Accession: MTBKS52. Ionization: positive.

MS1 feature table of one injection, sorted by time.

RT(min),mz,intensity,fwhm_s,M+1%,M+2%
7.16,114.978,9.1e0,7,-,-
7.17,266.073,5.1e1,4,-,-
7.17,115.968,2.0e1,5,-,-
7.17,712.384,1.3e1,5,-,-
7.18,710.393,6.2e1,3,-,-
7.18,177.140,1.4e1,5,-,-
7.20,139.031,1.2e1,5,-,-
7.20,1285.667,6.6e0,4,-,-
7.22,149.961,1.1e1,4,-,-
7.23,111.521,1.4e1,3,-,-
7.23,117.954,8.4e0,5,-,-
7.23,155.992,6.1e0,6,-,-
7.23,1286.034,4.1e0,3,-,-
7.25,186.966,5.9e1,11,-,-
7.25,114.969,1.8e1,4,-,-
7.25,125.978,6.1e0,5,-,-
7.26,112.016,5.2e1,5,-,-
7.26,241.891,2.0e1,5,-,-
7.26,149.039,5.1e0,3,-,-
7.27,100.509,1.9e1,5,-,-
7.28,126.967,1.0e1,4,-,-
7.29,111.982,3.3e1,21,-,-
7.29,111.526,1.6e1,5,-,-
7.31,128.957,8.0e1,10,-,-
7.32,112.014,4.5e1,5,-,-
7.34,110.021,2.6e1,5,-,-
7.34,140.990,7.6e0,5,-,-
7.35,110.018,2.7e1,10,-,-
7.37,144.995,6.1e0,4,-,-
7.37,101.077,5.1e0,7,-,-
7.37,160.973,5.1e0,4,-,-
7.37,141.964,8.0e1,9,-,-
7.39,447.271,1.0e1,3,-,-
7.40,100.510,2.7e1,22,-,-
7.40,114.969,1.3e1,3,-,-
7.41,142.994,9.3e0,5,-,-
7.42,101.510,4.1e0,4,-,-
7.42,432.121,6.1e0,4,-,-
7.42,149.979,3.8e0,3,-,-
7.43,117.956,1.9e1,2,-,-
7.47,142.963,8.1e0,3,-,-
7.47,236.940,7.5e0,4,-,-
7.48,113.967,8.5e1,82,-,-
7.48,100.010,9.0e0,6,-,-
7.49,141.968,8.1e1,6,-,-
7.51,100.507,1.7e1,6,-,-
7.51,126.969,8.4e0,6,-,-
7.51,199.990,7.1e0,6,-,-
7.52,149.032,7.0e0,4,-,-
7.53,128.952,6.5e1,4,-,-
7.53,154.992,2.3e1,7,-,-
7.53,145.927,1.8e1,4,-,-
7.53,112.011,3.5e1,3,-,-
7.53,165.135,3.0e1,3,-,-
7.53,149.954,1.3e1,5,-,-
7.53,163.101,6.1e0,5,-,-
7.55,139.996,1.8e1,4,-,-
7.56,169.997,1.7e1,3,-,-
7.57,110.017,2.5e1,5,-,-
7.57,159.123,2.3e1,7,-,-
7.58,366.154,5.7e1,5,-,-
7.59,147.118,1.3e1,4,-,-
7.59,114.965,9.1e0,4,-,-
7.59,102.097,5.1e0,4,-,-
7.59,156.992,9.5e0,5,-,-
7.60,714.415,7.3e1,6,54,-
7.60,348.294,1.6e1,4,-,-
7.61,113.969,7.7e1,8,-,-
7.61,154.989,2.2e1,8,-,-
7.61,369.184,1.0e1,3,-,-
7.61,140.996,8.1e0,4,-,-
7.62,114.077,1.1e1,4,-,-
7.64,267.076,3.5e1,6,-,-
7.64,114.969,9.4e0,5,-,-
7.64,110.021,2.9e1,4,-,-
7.65,184.992,1.1e1,5,-,-
7.65,107.084,8.8e0,4,-,-
7.66,145.933,1.4e1,7,-,-
7.67,139.044,7.1e0,6,-,-
7.68,197.160,8.1e1,7,-,-
7.68,112.972,1.0e1,3,-,-
7.69,111.988,2.7e1,5,-,-
7.69,109.100,1.2e1,4,-,-
7.69,486.221,1.0e1,4,-,-
7.70,141.962,5.9e1,4,-,-
7.70,137.133,3.2e1,7,-,-
7.70,504.210,1.4e1,5,-,-
7.70,130.968,6.2e1,6,-,-
7.71,114.975,1.4e1,5,-,-
7.72,113.965,7.4e1,5,-,-
7.72,117.960,8.1e0,2,-,-
7.72,172.967,3.0e0,4,-,-
7.73,110.020,3.0e1,4,-,-
7.73,119.090,2.9e1,9,-,-
7.73,270.093,1.8e1,7,-,-
7.75,115.968,2.8e1,25,-,-
7.75,158.007,9.1e0,4,-,-
7.77,141.966,7.8e1,10,-,-
7.77,145.936,2.1e1,3,-,-
7.78,447.253,1.1e1,5,-,-
7.79,170.972,4.1e0,3,-,-
7.80,112.964,1.7e1,8,-,-
7.80,114.077,1.5e1,3,-,-
7.80,1463.616,5.1e0,3,-,-
7.81,156.980,1.8e1,3,-,-
7.83,186.966,7.5e1,10,-,-
7.83,102.026,6.1e0,5,-,-
7.85,100.509,2.3e1,8,-,-
7.85,112.517,8.5e0,10,-,-
7.86,140.997,1.3e1,6,-,-
7.86,145.926,1.3e1,6,-,-
7.86,524.271,1.1e1,4,-,-
7.86,1023.395,5.9e0,4,-,-
7.86,485.282,4.1e0,6,-,-
7.86,130.972,9.5e1,71,-,-
7.86,112.017,5.5e1,13,-,-
7.86,117.967,1.5e1,4,-,-
7.86,139.031,1.0e1,6,-,-
7.87,113.013,1.3e1,3,-,-
7.87,117.928,5.1e0,4,-,-
7.88,505.279,1.9e1,5,-,-
7.89,110.523,5.7e0,6,-,-
7.90,141.966,9.4e1,11,-,-
7.90,576.220,1.0e1,4,-,-
7.90,174.976,5.1e0,7,-,-
7.91,128.953,7.2e1,5,-,-
7.91,141.962,6.9e1,5,-,-
7.91,110.023,4.1e1,5,-,-
7.91,568.317,2.7e1,5,-,-
7.93,550.320,6.3e1,9,-,-
7.93,111.519,1.7e1,4,-,-
7.94,531.309,4.0e1,5,-,-
7.94,111.983,3.0e1,12,-,-
7.94,208.963,5.1e0,4,-,-
7.95,638.259,7.4e1,5,-,-
7.95,100.512,2.3e1,4,-,-
7.95,182.991,1.9e1,4,-,-
7.96,111.524,1.6e1,8,-,-
7.96,565.308,8.1e0,6,-,-
7.96,127.984,5.1e0,5,-,-
7.97,110.019,3.6e1,8,-,-
7.97,257.231,3.0e1,7,-,-
7.97,125.974,5.1e0,5,-,-
7.97,139.990,2.3e1,6,-,-
7.97,155.009,1.5e1,4,-,-
7.97,153.984,9.1e0,4,-,-
7.97,565.308,8.1e0,6,-,-
7.98,639.254,3.6e1,4,-,-
7.98,112.950,7.1e0,6,-,-
7.99,608.339,1.8e1,3,-,-
7.99,511.266,6.1e0,4,-,-
7.99,100.959,4.1e0,3,-,-
8.00,144.976,6.1e0,4,-,-
8.01,144.984,7.1e0,4,-,-
8.02,128.957,9.1e1,39,-,-
8.02,112.019,5.4e1,8,-,-
8.03,139.998,2.0e1,3,-,-
8.03,124.966,5.1e0,5,-,-
8.04,141.968,6.6e1,3,-,-
8.04,137.975,6.7e0,3,-,-
8.05,113.967,8.6e1,30,-,-
8.06,111.986,3.1e1,15,-,-
8.06,100.014,5.1e0,3,-,-
8.07,163.105,7.1e0,3,-,-
8.08,186.967,6.6e1,10,-,-
8.08,156.976,1.7e1,4,-,-
8.10,110.023,3.4e1,5,-,-
8.11,127.981,6.1e0,4,-,-
8.11,171.154,6.1e0,6,-,-
8.13,172.002,2.5e1,17,-,-
8.13,139.024,1.1e1,4,-,-
8.13,100.512,2.2e1,3,-,-
8.13,112.959,1.7e1,4,-,-
8.14,241.892,2.1e1,4,-,-
8.14,114.081,1.3e1,3,-,-
8.15,417.233,9.1e0,6,-,-
8.16,172.982,8.1e0,6,-,-
8.16,1139.451,4.1e0,4,-,-
8.17,159.965,1.7e1,5,-,-
8.18,256.899,6.1e0,5,-,-
8.19,100.012,6.1e0,6,-,-
8.23,111.522,1.7e1,15,-,-
8.23,158.014,9.1e0,3,-,-
8.23,485.273,7.1e0,5,-,-
8.24,241.896,2.2e1,4,-,-
8.24,100.512,2.1e1,4,-,-
8.24,110.528,6.1e0,5,-,-
8.24,110.020,3.6e1,11,-,-
8.24,131.978,5.1e0,4,-,-
8.26,169.989,2.8e1,6,-,-
8.26,139.993,2.4e1,4,-,-
8.26,102.098,9.1e0,5,-,-
8.26,236.951,6.1e0,4,-,-
8.27,130.970,7.9e1,4,-,-
8.27,100.011,7.1e0,5,-,-
8.29,113.968,8.5e1,18,-,-
8.29,139.028,8.2e0,2,-,-
8.30,141.968,8.2e1,14,-,-
8.30,126.966,9.9e0,3,-,-
8.31,112.521,9.1e0,13,-,-
8.32,154.994,3.0e1,3,-,-
8.32,171.999,1.9e1,4,-,-
8.33,115.971,2.8e1,5,-,-
8.33,113.020,1.0e1,3,-,-
8.34,112.014,5.9e1,4,-,-
8.34,131.970,5.1e0,5,-,-
8.35,128.960,8.0e1,5,-,-
8.35,186.964,5.9e1,7,-,-
8.35,538.202,6.1e0,4,-,-
8.35,282.907,3.0e0,4,-,-
8.35,110.524,6.1e0,5,-,-
8.36,1461.725,1.8e1,3,-,-
8.36,102.027,4.1e0,6,-,-
8.37,182.997,1.4e1,6,-,-
8.38,172.988,9.1e0,5,-,-
8.39,140.996,1.8e1,5,-,-
8.41,100.513,2.9e1,3,-,-
8.41,156.973,1.4e1,4,-,-
8.41,127.975,7.1e0,4,-,-
8.42,337.278,2.2e1,4,-,-
8.42,256.925,4.8e0,5,-,-
8.43,497.302,7.1e0,5,-,-
8.46,111.982,4.1e1,7,-,-
8.46,303.890,1.7e1,5,-,-
8.46,201.006,1.0e1,6,-,-
8.46,176.970,9.1e0,7,-,-
8.47,117.928,1.0e1,5,-,-
8.49,114.082,7.4e0,5,-,-
8.50,110.020,3.5e1,13,-,-
8.51,100.510,2.4e1,4,-,-
8.52,158.014,1.1e1,3,-,-
8.52,144.979,9.1e0,4,-,-
8.53,171.998,2.4e1,3,-,-
8.53,153.995,7.1e0,3,-,-
8.53,127.966,7.1e0,5,-,-
8.54,102.028,9.1e0,7,-,-
8.56,100.014,8.1e0,2,-,-
8.57,130.969,7.7e1,17,-,-
8.57,141.963,6.4e1,5,-,-
8.57,115.968,2.7e1,10,-,-
8.57,242.897,1.0e1,6,-,-
8.58,139.993,2.7e1,6,-,-
8.58,102.514,5.1e0,4,-,-
8.60,145.958,1.1e1,6,-,-
8.61,337.280,3.2e1,4,-,-
8.61,245.881,5.1e0,4,-,-
8.62,141.964,7.7e1,10,-,-
8.63,100.512,2.5e1,11,-,-
8.63,111.525,2.1e1,4,-,-
8.65,111.522,2.0e1,9,-,-
8.65,112.971,1.7e1,5,-,-
8.66,126.958,9.1e0,4,-,-
8.67,115.969,2.8e1,5,-,-
8.67,154.999,2.6e1,5,-,-
8.67,124.960,7.2e0,9,-,-
8.68,102.097,1.2e1,4,-,-
8.69,137.977,9.8e0,3,-,-
8.70,201.006,1.5e1,5,-,-
8.71,182.982,1.6e1,9,-,-
8.71,1463.682,1.0e1,5,-,-
8.71,463.283,7.1e0,5,-,-
8.73,243.890,6.2e0,5,-,-
8.73,131.981,6.1e0,5,-,-
8.74,103.507,3.0e0,4,-,-
8.75,303.900,2.2e1,4,-,-
8.75,112.960,1.7e1,11,-,-
8.75,156.994,1.4e1,3,-,-
8.76,145.937,1.9e1,8,-,-
8.76,112.515,1.0e1,7,-,-
8.77,114.073,7.5e0,3,-,-
8.78,111.983,3.5e1,8,-,-
8.79,129.949,4.1e0,5,-,-
8.79,141.966,7.7e1,8,-,-
8.82,128.956,8.4e1,60,-,-
8.82,100.509,2.8e1,18,-,-
8.82,260.905,5.1e0,4,-,-
8.83,130.970,8.3e1,13,-,-
8.83,110.020,4.4e1,19,-,-
8.83,112.528,9.0e0,4,-,-
8.84,112.956,1.5e1,6,-,-
8.85,186.963,5.9e1,5,-,-
8.87,169.982,2.4e1,8,-,-
8.87,171.999,1.5e1,6,-,-
8.87,176.969,7.1e0,5,-,-
8.88,142.969,8.9e0,7,-,-
8.89,139.992,3.3e1,11,-,-
8.89,100.007,8.1e0,3,-,-
8.89,101.068,8.1e0,5,-,-
8.90,184.989,2.2e1,4,-,-
8.91,113.967,8.6e1,50,-,-
8.91,141.970,7.4e1,5,-,-
8.92,137.983,1.5e1,7,-,-
8.92,117.933,7.1e0,6,-,-
8.95,138.990,4.1e0,5,-,-
8.96,115.969,3.0e1,9,-,-
8.96,144.973,4.1e0,4,-,-
8.96,111.984,3.0e1,3,-,-
8.97,124.963,7.1e0,6,-,-
8.97,129.955,6.1e0,4,-,-
8.97,139.035,4.1e0,4,-,-
8.98,186.965,6.5e1,4,-,-
8.98,142.980,1.2e1,5,-,-
9.00,159.976,2.1e1,3,-,-
9.00,303.895,1.8e1,5,-,-
9.01,130.969,7.9e1,8,-,-
9.01,155.993,7.1e0,4,-,-
9.02,141.965,7.9e1,6,-,-
9.03,139.996,3.0e1,8,-,-
9.03,258.886,1.8e1,5,-,-
9.03,144.990,1.0e1,4,-,-
9.04,410.178,4.4e1,4,-,-
9.05,186.964,6.9e1,7,-,-
9.05,110.021,4.1e1,8,-,-
9.06,267.132,6.0e1,4,-,-
9.06,113.016,1.0e1,6,-,-
9.07,419.232,6.8e1,6,-,-
9.07,404.218,6.8e1,4,-,-
9.07,117.964,1.3e1,4,-,-
9.07,112.517,1.0e1,8,-,-
9.07,434.213,7.2e0,3,-,-
9.07,101.008,5.1e0,4,-,-
9.07,449.251,5.1e0,5,-,-
9.07,121.070,4.4e1,4,-,-
9.07,790.399,2.4e1,3,-,-
9.07,487.097,1.8e1,7,-,-
9.07,140.997,1.7e1,5,-,-
9.07,129.060,8.1e0,4,-,-
9.07,100.016,7.1e0,5,-,-
9.08,105.073,7.6e1,12,-,-
9.08,111.525,2.2e1,8,-,-
9.08,101.069,8.1e0,5,-,-
9.09,170.988,5.1e0,8,-,-
9.10,111.982,3.1e1,7,-,-
9.10,425.144,2.1e1,4,-,-
9.10,467.243,2.0e1,4,-,-
9.11,100.507,3.0e1,7,-,-
9.11,114.972,1.7e1,8,-,-
9.12,121.065,3.6e1,2,-,-
9.12,155.002,2.4e1,4,-,-
9.12,111.519,1.8e1,5,-,-
9.12,221.055,6.1e0,4,-,-
9.12,126.973,8.1e0,4,-,-
9.15,149.951,1.4e1,8,-,-
9.16,130.972,8.2e1,7,-,-
9.16,115.971,3.0e1,4,-,-
9.16,169.977,1.8e1,3,-,-
9.16,117.971,7.2e0,4,-,-
9.17,105.070,5.7e1,6,-,-
9.17,433.251,3.7e1,10,-,-
9.17,114.078,1.1e1,4,-,-
9.17,106.083,5.3e0,6,-,-
9.18,159.971,1.9e1,5,-,-
9.19,114.976,8.7e0,4,-,-
9.20,419.235,7.0e1,5,-,-
9.20,489.113,1.4e1,6,-,-
9.20,468.293,1.0e1,3,-,-
9.22,153.952,4.1e0,4,-,-
9.23,102.093,1.0e1,6,-,-
9.23,200.005,8.1e0,5,-,-
9.23,127.962,5.1e0,5,-,-
9.23,186.962,7.9e1,3,-,-
9.24,112.018,7.5e1,54,-,-
9.24,171.997,2.4e1,6,-,-
9.25,110.021,4.6e1,15,-,-
9.25,538.220,1.5e1,4,-,-
9.26,142.979,1.1e1,3,-,-
9.29,128.956,7.8e1,16,-,-
9.30,141.965,7.9e1,9,-,-
9.30,139.995,3.7e1,5,-,-
9.31,100.508,3.3e1,7,-,-
9.33,165.993,1.3e1,4,-,-
9.33,113.017,1.1e1,8,-,-
9.33,137.991,1.0e1,4,-,-
9.33,236.946,4.8e0,3,-,-
9.34,243.880,7.5e0,4,-,-
9.34,169.986,2.8e1,6,-,-
9.34,101.052,6.8e0,5,-,-
9.36,110.017,4.2e1,6,-,-
9.36,101.075,7.1e0,8,-,-
9.36,260.887,5.1e0,7,-,-
9.37,539.207,1.3e1,3,-,-
9.37,127.971,5.1e0,8,-,-
9.39,156.993,1.9e1,3,-,-
9.39,101.504,5.4e0,5,-,-
9.40,327.025,3.0e0,3,-,-
9.42,113.021,1.0e1,3,-,-
9.43,486.265,8.1e0,5,-,-
9.45,115.973,2.3e1,9,-,-
9.45,507.280,2.0e1,6,-,-
9.45,327.018,4.1e0,5,-,-
9.46,141.966,7.9e1,4,-,-
9.46,115.967,3.7e1,5,-,-
9.46,144.989,1.1e1,7,-,-
9.47,130.971,6.9e1,28,-,-
9.49,186.969,6.1e1,4,-,-
9.49,142.968,1.4e1,4,-,-
9.50,113.019,1.4e1,3,-,-
9.50,101.066,6.4e0,3,-,-
9.50,102.501,3.0e0,5,-,-
9.50,137.993,6.1e0,5,-,-
